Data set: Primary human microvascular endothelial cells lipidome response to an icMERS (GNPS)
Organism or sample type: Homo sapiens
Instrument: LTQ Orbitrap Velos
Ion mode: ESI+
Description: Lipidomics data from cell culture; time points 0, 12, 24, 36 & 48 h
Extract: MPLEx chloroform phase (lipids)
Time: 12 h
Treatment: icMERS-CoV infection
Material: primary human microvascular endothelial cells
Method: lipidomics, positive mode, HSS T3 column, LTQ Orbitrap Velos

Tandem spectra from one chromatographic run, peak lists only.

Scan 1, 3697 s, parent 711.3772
strong (>30%): 337.3422 694.2629
medium (5-30%): 319.3106 340.0305 565.6951 655.5927 692.9954

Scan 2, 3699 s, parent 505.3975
strong (>30%): 487.5444
medium (5-30%): 109.1339 125.0685 137.1609 151.1150 193.2292 447.4905 449.4526 469.4485
weak (<5%): 111.1405 127.0663 165.2017 179.2210 235.2413 295.3690 421.4513 461.5020

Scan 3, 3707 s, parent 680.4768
strong (>30%): 311.2817 624.4169 662.6407 663.6564
medium (5-30%): 371.3869 537.4773 567.6132 568.4715 593.3469 595.7608 617.6570 622.6772 623.4336 625.4607 637.8196 644.7520 645.6785 661.9549

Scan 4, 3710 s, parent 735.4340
strong (>30%): 361.3840 379.4087 718.4295
medium (5-30%): 184.0644 322.0049 717.7860

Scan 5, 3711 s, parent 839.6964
strong (>30%): 184.0659 780.6956
medium (5-30%): 470.5506 654.6945 779.7711 821.8080
weak (<5%): 656.6647

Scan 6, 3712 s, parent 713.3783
strong (>30%): 337.3636 439.3042 440.4136 676.8345 695.8400 696.5717
medium (5-30%): 294.3501 319.3254 340.1810 342.1339 454.4590 467.4600 468.5230 475.3817 524.6301 657.6979 677.9109 694.8634

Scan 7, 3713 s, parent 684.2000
strong (>30%): 221.0838 341.0168 355.0692 359.0275 429.0873
medium (5-30%): 147.0653 149.0445 207.0319 223.0631 225.0425 239.0944 266.9984 281.0504 285.0089 299.0609 400.9838 475.0016
weak (<5%): 418.9944

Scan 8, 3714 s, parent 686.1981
strong (>30%): 149.0444 221.0838 225.0427 341.0168 342.0171 343.0146 355.0691 356.0698 357.0668 359.0276 360.0280 361.0251 431.0860
medium (5-30%): 223.0792 239.0943 285.0087 402.9817 429.0867

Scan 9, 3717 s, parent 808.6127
strong (>30%): 446.4131 447.4146 448.3876 667.6912 790.7184
medium (5-30%): 361.3068 362.3128 363.2867 392.2854 393.3511 394.3269 416.3379 417.3568 420.3762 421.3441 422.3985 749.6297 789.7529

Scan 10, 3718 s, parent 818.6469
strong (>30%): 184.0481 633.5889
medium (5-30%): 185.0341 186.0776 775.6153
weak (<5%): 632.5930 800.7842

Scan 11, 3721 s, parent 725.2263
strong (>30%): 351.3731 364.3514 365.3006 669.6649 706.6318 707.7698 708.6006
medium (5-30%): 323.3475 333.3906 361.4097 362.3522 451.3392 453.4545 515.4147 577.6033 578.6558 666.6706 668.7287

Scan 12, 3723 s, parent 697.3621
strong (>30%): 323.2875 680.1715
medium (5-30%): 305.3684 340.0493 566.6760 641.4661 678.9229
weak (<5%): 311.3419

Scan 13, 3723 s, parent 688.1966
strong (>30%): 149.0444 221.0836 223.0793 341.0159 342.0168 343.0143 344.0143 345.0124 357.0667 359.0589 361.0247 362.0259 363.0229 431.0861
medium (5-30%): 225.0426 358.0666 360.0275 433.0835

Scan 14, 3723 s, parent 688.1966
strong (>30%): 431.0845 432.0845 433.0673
medium (5-30%): 255.2267 283.2444 311.3246 340.9863 342.0879 343.0112 355.0546 356.1800 357.0594 358.0802 359.0923 429.0951 430.1065 670.7983 671.6163

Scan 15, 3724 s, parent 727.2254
strong (>30%): 419.2583 475.3884 596.8788 671.5925 709.7368
medium (5-30%): 281.2451 363.4166 364.2121 365.2113 453.2501 585.6252 614.8286 667.6682 669.3952 670.5841 684.6909 708.6353 710.6393

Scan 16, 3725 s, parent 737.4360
strong (>30%): 380.4141 720.4394
medium (5-30%): 322.0697 323.0698 324.1182 362.3965 552.4846 613.7676 679.8823 702.7700 719.2762

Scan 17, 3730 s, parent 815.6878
strong (>30%): 184.0479
medium (5-30%): 185.0560 186.1309 630.5939 797.7703

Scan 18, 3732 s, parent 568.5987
strong (>30%): 300.3598
medium (5-30%): 267.2865 268.3158 301.3596 550.6476

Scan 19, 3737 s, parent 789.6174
strong (>30%): 184.0727
medium (5-30%): 185.0970 604.6413 771.8314

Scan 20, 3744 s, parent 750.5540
strong (>30%): 184.0483 390.2994
medium (5-30%): 185.0709 186.1395 361.3525 364.2614 387.2931 451.3915 479.4739 609.6495 626.6376 687.6099 732.7116 733.6501
weak (<5%): 565.4932 603.6661 731.7372

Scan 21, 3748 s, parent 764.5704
strong (>30%): 467.4008 491.3936 575.5220 579.5662
medium (5-30%): 184.0427 185.0302 255.2148 256.2141 465.3635 493.4257 729.5751 746.8099 747.7227
weak (<5%): 294.3039

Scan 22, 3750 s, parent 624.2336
strong (>30%): 149.0444 221.0837 225.0424 239.0942 295.1021
medium (5-30%): 147.0652 207.0318 281.0502 299.0609 355.0690 369.1208
weak (<5%): 167.0549

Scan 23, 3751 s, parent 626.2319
strong (>30%): 149.0443 221.0836 223.0802 225.0421 239.0940
medium (5-30%): 147.0652 207.0318 222.0841 226.0421 227.0385 241.0909 281.0504 283.0471 295.1020 296.1025 297.0998 299.0608 301.0581

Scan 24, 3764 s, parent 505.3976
strong (>30%): 487.5923
medium (5-30%): 137.1067 151.1268 167.2095 253.2410 379.4351 421.4574 447.5452 449.4529 469.5291 486.7339 488.7083
weak (<5%): 109.1304 179.1288 221.2646 235.2622 239.2389 459.6573

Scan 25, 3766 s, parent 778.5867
strong (>30%): 387.3134 390.3984 392.3211 637.5989 654.6988 735.5818 743.7094 760.7842 761.7233
medium (5-30%): 184.1640 364.4301 389.3571 418.3821 593.6733 653.7446 655.7144 715.7479 759.9051

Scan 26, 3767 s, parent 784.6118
strong (>30%): 392.3793 393.3597 394.3367 643.6976
medium (5-30%): 184.0700 391.4081 766.7530
weak (<5%): 365.3193

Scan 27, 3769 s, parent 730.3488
strong (>30%): 364.2773 392.3346 711.8051 712.7157
medium (5-30%): 184.0788 339.3094 367.3332 418.2339 713.5425
weak (<5%): 390.4526 420.4102 674.5696

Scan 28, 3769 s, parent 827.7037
strong (>30%): 184.0831
medium (5-30%): 185.0524 643.6530 687.7162 785.7370 810.7538

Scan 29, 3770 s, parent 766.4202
strong (>30%): 184.0729 294.3144 295.3177
medium (5-30%): 95.0855 164.0072 264.2664 266.2342 296.3200 517.5468 742.1729
weak (<5%): 91.9019 116.8717 142.9209

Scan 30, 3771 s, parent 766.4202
strong (>30%): 294.3604 340.3787 586.7053 625.5609 723.5958 748.7823 749.7207
medium (5-30%): 184.1371 264.2898 378.2631 482.5250 493.5053 581.6238 641.6351 708.7206 710.7567 731.7128 747.8948

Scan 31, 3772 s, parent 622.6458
strong (>30%): 566.4313 604.6854 605.6833
medium (5-30%): 565.5959 567.3983

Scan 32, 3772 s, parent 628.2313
strong (>30%): 262.2552 341.3242 610.8608
medium (5-30%): 221.0777 222.1134 223.0826 264.2737 269.2204 295.1108 296.1206 297.0922 298.1136 342.3322 371.1473 372.0896 373.1061 598.6893 609.8618

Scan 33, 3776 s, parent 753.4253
strong (>30%): 364.2676 365.2489 392.2902 393.2940 612.5850 696.6665 697.7264 734.6243 735.7661
medium (5-30%): 309.2266 361.3666 362.3308 390.3739 415.5012 479.3583 480.4324 655.5679 736.5217

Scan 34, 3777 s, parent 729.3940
strong (>30%): 352.4227 353.3891 711.9819 712.5966
medium (5-30%): 333.3837 342.0981 343.0749 344.0756 673.5948 710.8611
weak (<5%): 341.1348 355.4191

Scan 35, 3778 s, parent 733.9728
strong (>30%): 184.0728
medium (5-30%): 185.0762

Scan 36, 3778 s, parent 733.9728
strong (>30%): 184.0580
medium (5-30%): 592.5551 715.7063 716.6642

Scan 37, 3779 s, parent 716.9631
strong (>30%): 698.7570 699.7802
medium (5-30%): 184.1866 378.3890 575.6192 585.8419 601.7592 609.4423 627.4680 629.6751 656.9326 657.8105 658.7350 660.8625 661.6445 670.8492 680.8235 681.7813

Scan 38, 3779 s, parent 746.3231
strong (>30%): 184.0563 605.5693
medium (5-30%): 604.7117 727.7175 728.7175
weak (<5%): 392.2861

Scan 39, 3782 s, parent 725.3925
strong (>30%): 351.3724 708.3787
medium (5-30%): 333.3447 339.9968 707.4847

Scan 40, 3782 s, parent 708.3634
strong (>30%): 184.0728 551.3264 607.3888
medium (5-30%): 185.0763 186.0769 339.3252 352.2875 495.2600 656.0195 663.4517
weak (<5%): 157.2042 165.0822 166.8916 209.8442 238.7970 274.9967 452.0191 610.7766

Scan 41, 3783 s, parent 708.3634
strong (>30%): 663.5033 690.7073
medium (5-30%): 184.1344 652.5653 673.7276 689.7600 691.7115
weak (<5%): 650.8887

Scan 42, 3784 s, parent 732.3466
strong (>30%): 184.0643 732.3387
medium (5-30%): 591.6596 714.8466
weak (<5%): 672.7629 713.8599

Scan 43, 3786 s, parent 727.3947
strong (>30%): 351.3649 352.4144 353.3797 710.3231
medium (5-30%): 334.6891 340.1068 341.1039 342.0255 709.0740

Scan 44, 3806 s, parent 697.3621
strong (>30%): 311.3307 323.3159 641.5826 678.7214 679.7986 680.4868
medium (5-30%): 309.2612 310.3367 339.9975 640.6899 661.6967
weak (<5%): 566.5706 639.7894

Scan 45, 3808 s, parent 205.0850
strong (>30%): 205.1213 205.1946
medium (5-30%): 205.0136 205.0444 205.0840 205.1546

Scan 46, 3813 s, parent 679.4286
strong (>30%): 623.3558
medium (5-30%): 567.2917 661.7281

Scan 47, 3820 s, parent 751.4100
strong (>30%): 734.4471
medium (5-30%): 184.0326 339.9802 377.3560 390.2524 391.3397 566.2248 580.1821 594.2909 650.2422 664.3089 695.6154 732.7314 733.8187
weak (<5%): 608.0936 622.3468 636.4031

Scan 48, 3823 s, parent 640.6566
strong (>30%): 640.6578
medium (5-30%): 296.3303 299.3173 408.4553 454.4604 468.4761 482.4916 496.5076 510.5232 524.5382 538.5537 552.5696 566.5856 622.6515
weak (<5%): 352.3929 422.4700 440.4445 580.6006

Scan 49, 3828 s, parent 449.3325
strong (>30%): 85.0437 141.1755 142.1849 289.1281 290.2505 291.1577 309.1687 431.4018
medium (5-30%): 125.0296 143.1842 151.1503 307.1173 308.2080 323.3929 351.3281 391.3512 413.4733 432.2999

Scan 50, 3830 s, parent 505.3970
strong (>30%): 487.4744
medium (5-30%): 109.0604 123.1565 139.1277 151.1259 179.2310 193.2356 253.2459 365.3937 421.4064 469.4355 488.4125
weak (<5%): 111.1492 207.2188 363.2912

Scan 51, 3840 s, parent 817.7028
strong (>30%): 184.0700 799.7327
medium (5-30%): 185.0466 186.0511

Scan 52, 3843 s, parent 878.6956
strong (>30%): 184.0141
medium (5-30%): 737.6655
weak (<5%): 819.7537 860.8252

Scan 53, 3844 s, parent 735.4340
strong (>30%): 594.6591
medium (5-30%): 184.0606 379.4302 593.7093 717.8159 718.6263

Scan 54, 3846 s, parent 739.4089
strong (>30%): 347.3698 365.3667 722.5119
medium (5-30%): 340.0413 721.6039

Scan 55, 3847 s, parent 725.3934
strong (>30%): 351.3529 707.7166 708.4506
medium (5-30%): 333.3816 340.0374 669.6637 706.7204
weak (<5%): 364.3459

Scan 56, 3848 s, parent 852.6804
strong (>30%): 184.0292
medium (5-30%): 482.5781 711.6898 792.6430 793.7512 835.5404
weak (<5%): 834.8829

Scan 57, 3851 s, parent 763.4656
strong (>30%): 389.3767 407.3448
medium (5-30%): 184.0339 322.0092 578.5286 621.6335 622.6217 746.0012 746.6260
weak (<5%): 744.6154

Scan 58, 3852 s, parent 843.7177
strong (>30%): 184.0728
medium (5-30%): 124.9994 185.0763 186.0771

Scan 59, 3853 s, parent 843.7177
strong (>30%): 184.0707 825.8700
medium (5-30%): 185.0579 186.0399 658.6759
weak (<5%): 785.7397

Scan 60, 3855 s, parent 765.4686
strong (>30%): 389.4232 407.4511 748.3339
medium (5-30%): 321.9715 322.9922 324.0150 580.6818 619.7528 641.7155 667.4327 709.7617 747.0132
weak (<5%): 632.6982 746.2389
